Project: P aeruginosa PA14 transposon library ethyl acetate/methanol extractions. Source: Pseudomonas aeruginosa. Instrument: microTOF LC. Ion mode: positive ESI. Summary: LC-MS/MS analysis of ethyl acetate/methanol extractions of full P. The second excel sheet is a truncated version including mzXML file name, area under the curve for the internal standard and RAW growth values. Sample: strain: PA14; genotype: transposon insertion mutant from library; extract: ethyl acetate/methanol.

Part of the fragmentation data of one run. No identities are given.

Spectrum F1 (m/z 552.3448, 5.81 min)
85.0313 16
98.9821 20
140.9887 13
158.9975 14
181.1553 18
182.9958 14
188.9850 16
211.1311 55
217.1813 14
238.1223 25
239.1645 22
255.1194 19
260.1709 17
273.1392 33
310.1867 14
310.6808 14
314.1228 18
318.1289 17
323.1582 15
357.1857 86
363.2230 14
383.1570 15
385.2253 37
409.2943 100
410.2971 17
437.1922 20
451.2307 21
513.9720 16

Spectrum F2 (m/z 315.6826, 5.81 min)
98.0963 15
143.0776 13
147.0653 12
159.0670 16
160.0763 11
163.0496 14
170.0578 12
173.0130 12
175.0645 100
176.0642 33
177.0607 11
186.0567 32
188.0687 23
189.0798 30
200.0710 37
201.0718 12
202.0854 11
212.1066 15
214.0925 17
221.0971 12
228.1375 20
244.1302 14
245.1035 24
246.0761 12
263.1197 13
296.3268 31
313.2026 14
314.1057 13

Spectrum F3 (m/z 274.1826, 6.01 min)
129.0744 10
147.0664 10
148.0687 8
159.0781 7
161.0619 12
172.0676 5
173.0803 5
175.0619 45
176.0700 6
186.0733 8
188.0646 28
198.0885 11
202.0818 7
212.0181 7
214.0928 9
228.0319 6
236.8555 7
237.1204 5
259.2020 4
272.1964 32
274.1849 100

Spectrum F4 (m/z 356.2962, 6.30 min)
159.0731 11
160.0681 4
173.0799 5
184.0751 5
214.1297 4
248.9339 5
284.2154 4
343.2069 5
354.2752 6
356.2949 100

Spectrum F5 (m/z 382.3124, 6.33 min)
172.0779 15
188.0746 7
198.0911 7
199.0971 8
214.1297 11
215.1195 7
257.1875 9
283.2599 7
310.2202 9
331.2135 11
332.2198 8
349.2319 6
380.2991 11
382.3085 100

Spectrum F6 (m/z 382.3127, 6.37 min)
116.0524 3
159.0751 4
162.9433 4
172.0711 17
173.0922 4
185.0822 4
214.1291 6
215.7645 3
223.1674 4
228.1271 3
256.1656 4
295.1936 3
299.2264 4
326.2165 4
331.2126 19
332.2538 3
333.2421 3
380.2937 10
382.3108 100

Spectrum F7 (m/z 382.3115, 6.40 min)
159.0634 14
172.0746 8
173.0795 8
176.0607 4
185.0792 3
186.0913 4
195.0699 3
214.1173 3
223.0912 2
256.1656 3
270.1814 3
295.1936 4
313.2242 3
331.2148 2
349.2430 5
352.1436 4
366.1189 4
367.9261 2
380.3069 2
382.3098 100

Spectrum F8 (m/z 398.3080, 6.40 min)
86.1015 6
121.0979 4
159.0653 12
161.0773 7
162.0495 9
173.0879 5
185.9821 8
188.0742 6
226.1290 5
228.1367 5
231.1214 5
268.1678 11
272.1805 8
286.1738 10
300.2022 6
395.3033 5
398.3099 100

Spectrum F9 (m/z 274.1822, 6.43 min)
133.0510 5
146.0589 14
147.0659 5
158.0665 7
159.0642 11
162.0582 12
172.0753 21
175.0656 46
175.9176 6
176.0698 15
186.0523 13
188.0692 11
188.2060 5
202.0885 7
203.0925 7
214.0926 6
256.1767 6
272.1977 18
274.1839 100

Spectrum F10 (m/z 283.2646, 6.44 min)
79.0548 16
95.0834 15
115.0525 15
147.0697 11
149.1330 12
158.0585 11
169.9747 15
172.0669 16
174.0542 11
175.0614 45
178.1651 13
184.0753 33
186.0559 100
188.0748 33
189.0727 15
199.0903 15
201.0809 14
202.0854 15

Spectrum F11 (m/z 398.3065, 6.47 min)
159.0695 36
162.0547 5
163.0659 5
172.0739 19
175.0691 6
176.0782 5
186.0957 6
194.1014 4
200.1059 5
202.0854 7
214.1392 6
272.1709 7
296.1920 6
298.2249 5
340.2026 8
350.3647 5
380.2891 19
387.2605 6
398.3071 100

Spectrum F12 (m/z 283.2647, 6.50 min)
83.0889 10
91.0623 13
98.0711 16
121.0984 14
130.0392 10
132.0531 10
135.1176 25
144.0400 12
146.0571 22
149.1331 8
150.1311 13
161.0455 12
174.0558 31
175.0671 17
176.0736 12
186.0541 100
188.0769 24
189.0727 8
195.1686 12
197.0789 8
200.0817 14
201.0629 9
202.0868 22
226.0820 11

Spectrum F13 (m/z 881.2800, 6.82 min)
116.0545 10
128.1446 2
172.1167 23
173.1197 4
173.9282 1
174.1156 3
180.0162 1
272.1922 1
285.0117 1
286.0348 6
287.0491 2
288.0349 3
293.9586 1
300.9061 1
307.0182 1
395.1564 2
397.1485 2
401.6671 1
415.1796 2
471.1066 100
472.1092 21
473.1016 74
474.1078 12
475.0993 4
543.2358 1
546.8370 2
572.7751 2
793.4706 1

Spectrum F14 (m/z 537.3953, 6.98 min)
107.0146 7
159.0620 5
172.0671 5
196.1138 5
198.0915 4
260.1682 9
274.1844 4
286.1811 17
301.1827 5
355.2981 4
525.8030 5
534.3440 4
537.3964 100

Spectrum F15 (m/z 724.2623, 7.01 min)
224.0646 3
263.0789 5
279.0865 7
333.0320 9
349.0650 4
351.0459 6
359.0478 7
361.0480 7
399.0829 4
415.1133 6
417.1064 7
431.0972 5
433.1219 8
435.1204 6
477.0878 4
493.1531 4
611.1464 4
627.1733 10
667.2007 11
668.2036 4
669.1926 12
670.2045 4
683.2347 100
683.8569 3
684.2416 30
685.2325 45
686.2339 11
721.3505 4

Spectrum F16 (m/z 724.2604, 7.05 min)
95.0838 5
189.0385 5
223.0549 6
228.9577 4
271.0691 4
279.1249 5
297.0936 4
333.0335 14
350.0668 10
361.0414 4
381.0596 4
399.0892 5
415.1180 4
417.1102 10
433.1348 6
493.1543 4
549.2266 4
627.1854 4
628.1328 5
629.1715 4
651.1686 5
667.1985 16
668.1995 9
683.2365 100
684.2407 31
685.2397 60
686.2469 5
721.3569 5

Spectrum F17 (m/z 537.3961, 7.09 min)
198.0920 3
213.0686 2
259.1653 2
260.1787 1
275.1715 1
281.1517 2
286.1900 4
288.1895 3
302.1766 2
308.8982 2
369.2202 3
370.2187 2
371.2250 3
424.7818 3
495.2921 3
495.4306 2
498.3433 2
534.3748 3
535.5226 3
537.3956 100

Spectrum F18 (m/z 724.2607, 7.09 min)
91.0504 2
225.1062 3
236.9345 2
280.1266 2
303.2085 2
303.9886 2
307.1530 2
333.0449 2
359.0484 5
369.0620 2
377.0481 4
383.0808 2
403.1172 4
415.1054 4
437.0935 4
462.0884 2
493.1490 4
549.2065 2
581.5439 3
627.1620 7
629.1709 4
667.2105 10
669.1954 5
683.2342 100
684.2330 26
685.2320 24
685.4413 4
686.2296 9

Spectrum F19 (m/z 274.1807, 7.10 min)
105.0395 9
146.0653 18
147.0674 42
158.0591 20
159.0692 56
160.0395 11
161.0784 11
163.1398 12
167.0545 14
168.0859 8
169.0819 11
172.0759 31
173.0723 9
174.0548 9
175.0638 74
176.0690 25
178.0509 11
186.0576 32
188.0723 26
189.0718 24
202.1043 7
203.0932 7
258.1459 9
263.7207 13
272.1990 100

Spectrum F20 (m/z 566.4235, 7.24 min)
161.0784 5
185.0717 8
186.0963 4
188.0754 5
196.0696 7
214.0839 5
237.1111 4
244.1847 5
270.1774 4
282.2749 5
286.1819 100
287.1829 12
288.1991 20
314.2117 6
316.2455 6
317.8004 12
563.3724 5
566.4316 8

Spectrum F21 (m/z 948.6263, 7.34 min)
284.1763 1
286.1806 100
287.1832 19
288.1960 85
289.1968 12

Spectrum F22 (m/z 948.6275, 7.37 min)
286.1806 100
287.1846 22
288.1958 79
289.2008 10
290.1951 1

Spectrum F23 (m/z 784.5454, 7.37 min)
122.0980 100
123.0954 17
124.0861 18
129.9879 6
198.9978 5
272.1596 5
322.1768 6
363.1735 4
377.8221 4
384.2298 6
439.1972 12
495.2681 11
551.3281 8
608.4280 6
780.5395 4

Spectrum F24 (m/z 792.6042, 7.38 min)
86.0957 11
123.1052 6
129.1029 16
130.1590 100
131.1634 26
196.0952 9
197.0782 9
260.1702 6
272.2227 6
274.2155 8
275.1531 5
277.1547 6
279.9114 7
286.1848 8
411.3037 6
498.2689 5
551.3906 7

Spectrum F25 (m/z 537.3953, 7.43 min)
193.0902 5
200.0876 10
212.1289 5
260.1648 6
286.1905 6
370.2291 4
497.2816 4
534.3574 7
537.4000 100

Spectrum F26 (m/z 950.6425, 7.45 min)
286.1812 100
287.1844 19
288.1966 96
289.1973 16
291.1975 1

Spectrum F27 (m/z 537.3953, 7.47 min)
258.1524 9
260.1701 8
278.2927 4
282.1874 4
286.1847 4
308.1684 6
314.2065 4
423.1777 4
489.2466 5
522.5027 4
534.3839 5
537.3950 100

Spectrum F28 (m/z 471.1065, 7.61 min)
116.0555 15
172.1177 100
173.1174 5
175.0651 8
183.9114 8
207.0635 6
208.0786 6
210.0737 12
302.2015 5
338.2193 6
384.0818 7
468.4397 6
469.3769 24

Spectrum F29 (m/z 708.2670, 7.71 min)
299.0276 12
315.0464 3
317.0404 6
319.0236 4
333.0481 6
335.0642 6
383.0904 7
385.0918 7
415.1145 5
417.1115 4
433.1197 9
435.1188 4
445.0347 4
461.0602 3
597.1456 5
611.1700 4
651.2050 21
652.2104 6
653.2097 10
667.2416 100
667.7455 4
668.2452 28
668.7553 3
669.2377 48
670.2332 13
671.2186 4
685.2498 9
687.2504 4

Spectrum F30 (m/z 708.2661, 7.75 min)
260.1772 4
299.0216 9
301.0308 4
317.0422 3
333.0544 7
335.0647 4
361.0650 3
383.0930 9
385.0792 5
389.4096 3
415.1110 3
417.1217 5
433.1274 6
435.1199 5
461.0709 3
463.0498 3
477.1631 3
611.1761 4
651.2098 9
652.2112 6
653.2094 6
667.2429 100
668.2411 22
669.2366 41
670.2405 13
671.2252 5
685.2533 7
687.2526 3

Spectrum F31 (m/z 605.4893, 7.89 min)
97.1010 9
109.1061 11
158.9566 6
172.1164 7
177.1364 7
218.9406 7
247.2161 24
275.2101 100
276.2209 27
277.2195 5
288.1935 7
293.2242 8
294.2365 6
313.2723 14
315.2917 5
340.2247 7
349.2470 10
367.2595 47
368.2560 6
369.2597 7
372.1930 5
437.2171 5
520.4933 5
541.9562 6
564.4127 6
585.1490 9
587.4747 8
605.4832 31

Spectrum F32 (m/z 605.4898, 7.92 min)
116.0595 6
123.0913 11
135.0952 6
155.1390 6
240.9137 9
247.2222 11
257.2384 6
273.1915 5
275.2144 100
276.2155 28
286.1636 5
290.1020 7
293.2337 7
294.2312 6
313.2704 15
314.2070 5
349.2562 22
350.2404 7
362.9918 5
367.2627 40
368.2678 6
369.2870 5
380.6901 5
403.1622 7
436.2726 5
455.4237 5
602.0935 8
605.4887 51

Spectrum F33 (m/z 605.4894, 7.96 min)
85.1052 8
172.1171 9
213.0958 6
247.2170 12
261.1898 5
275.2120 100
276.2164 23
293.2266 12
296.2030 6
313.2738 51
314.1985 8
314.2796 9
333.1967 6
349.2500 29
350.2606 12
366.0835 6
367.1331 6
367.2587 21
368.2585 7
551.3173 5
557.4406 5
587.4666 6
589.5851 5
603.4559 6
605.4833 45

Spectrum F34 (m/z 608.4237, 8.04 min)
191.1552 8
198.0729 12
230.0763 7
232.0043 5
247.1768 7
260.1807 6
275.2129 30
293.2151 7
302.1670 6
311.2985 5
313.2697 10
314.2203 6
315.2019 6
349.2515 7
350.2567 7
351.3073 8
367.2516 12
455.1378 5
475.3054 8
476.2926 6
570.4418 7
593.7701 9
606.5432 7
608.4156 100

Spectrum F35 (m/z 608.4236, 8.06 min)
212.0918 6
216.1022 4
276.2024 8
313.2744 3
314.2117 4
316.2328 4
332.2313 6
334.3608 6
342.2509 6
367.2425 5
371.1740 4
474.3058 4
489.0783 4
568.5104 4
585.6288 4
602.7663 6
605.4785 9
606.4338 6
606.8891 7
608.4194 100

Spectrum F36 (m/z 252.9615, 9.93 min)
156.9705 6
174.9972 8
180.9151 11
185.9044 8
193.9415 10
198.9310 17
199.9345 6
200.9543 13
213.9339 5
216.9353 25
217.9240 10
234.9525 100
235.9730 6
236.9286 8
239.9355 8
252.9593 26
